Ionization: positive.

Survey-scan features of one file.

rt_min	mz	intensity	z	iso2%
10.60	822.637	1.3e4	1	-
10.60	257.939	1.2e4	-	-
10.60	216.950	1.0e4	-	-
10.60	738.526	9.8e3	-	-
10.60	390.767	8.1e3	-	-
10.60	793.075	7.7e3	-	-
10.60	860.614	7.5e3	-	-
10.60	751.044	7.1e3	-	-
10.60	764.052	6.7e3	-	-
10.60	544.341	6.2e3	-	-
10.60	391.276	5.6e3	-	-
10.60	854.558	5.3e3	-	-
10.61	504.343	5.5e4	1	-
10.61	718.571	5.4e4	1	-
10.61	411.768	5.1e4	2	-
10.61	506.359	4.7e4	1	-
10.61	776.554	4.6e4	-	-
10.61	820.615	4.0e4	1	-
10.61	395.757	4.0e4	2	-
10.61	745.592	4.0e4	-	-
10.61	424.775	3.9e4	2	-
10.61	413.786	3.9e4	2	-
10.61	385.754	3.4e4	2	-
10.61	184.072	3.4e4	-	-
10.61	702.542	3.1e4	-	-
10.61	627.530	3.0e4	1	21
10.61	778.552	2.8e4	1	-
10.61	706.535	2.8e4	-	-
10.61	717.584	2.7e4	-	-
10.61	416.779	2.6e4	2	-
10.61	603.534	2.5e4	1	-
10.61	391.774	2.3e4	-	-
10.61	319.194	2.3e4	-	-
10.61	392.775	2.3e4	-	-
10.61	797.622	2.2e4	-	-
10.61	502.295	2.1e4	1	-
10.61	386.760	2.1e4	2	-
10.61	548.406	2.1e4	-	-
10.61	404.783	2.1e4	2	-
10.61	689.558	1.9e4	1	-
10.61	410.762	1.9e4	-	-
10.61	426.319	1.8e4	1	-
10.61	731.599	1.7e4	-	-
10.61	464.748	1.7e4	2	-
10.61	343.195	1.7e4	-	-
10.61	729.583	1.7e4	1	-
10.61	381.740	1.7e4	2	-
10.61	321.208	1.5e4	-	-
10.61	361.272	1.5e4	-	-
10.61	476.313	1.4e4	-	-
10.61	364.257	1.4e4	-	-
10.61	405.786	1.3e4	2	-
10.61	362.235	1.3e4	-	-
10.61	736.583	1.3e4	-	-
10.61	331.843	1.2e4	-	-
10.61	601.521	1.1e4	1	-
10.61	700.526	1.1e4	-	-
10.61	370.750	1.0e4	-	-
10.61	611.538	1.0e4	1	-
10.61	497.194	9.6e3	-	-
10.61	743.589	9.2e3	-	-
10.61	270.922	8.6e3	-	-
10.61	461.801	8.4e3	-	-
10.61	339.287	8.3e3	-	-
10.61	223.987	7.2e3	-	-
10.61	826.666	7.1e3	-	-
10.61	845.529	6.9e3	-	-
10.61	383.757	6.7e3	-	-
10.61	387.771	6.4e3	-	-
10.61	846.631	6.3e3	-	-
10.61	450.732	6.2e3	-	-
10.61	490.364	5.9e3	-	-
10.61	464.348	5.3e3	-	-
10.61	270.622	5.3e3	-	-
10.61	429.789	5.0e3	-	-
10.61	293.681	4.7e3	-	-
10.61	583.506	3.9e3	-	-
10.61	530.322	3.9e3	-	-
10.61	815.693	2.4e4	1	-
10.61	407.755	2.2e4	2	-
10.61	100.957	1.6e4	-	-
10.61	577.520	1.6e4	1	-
10.61	575.501	1.6e4	1	-
10.61	394.748	1.6e4	-	-
10.61	800.643	1.3e4	-	-
10.61	392.286	1.2e4	-	-
10.61	601.515	1.0e4	1	-
10.61	490.812	9.6e3	-	-
10.61	299.890	9.1e3	1	-
10.61	605.550	8.9e3	1	-
10.61	625.513	8.8e3	1	-
10.61	360.849	8.2e3	-	-
10.61	472.732	7.7e3	-	-
10.61	420.765	6.3e3	-	-
10.61	385.280	6.3e3	-	-
10.61	401.282	6.0e3	-	-
10.61	421.233	4.9e3	-	-
10.61	599.502	4.7e3	-	-
10.61	463.265	4.6e3	-	-
10.62	98.960	4.0e4	-	-
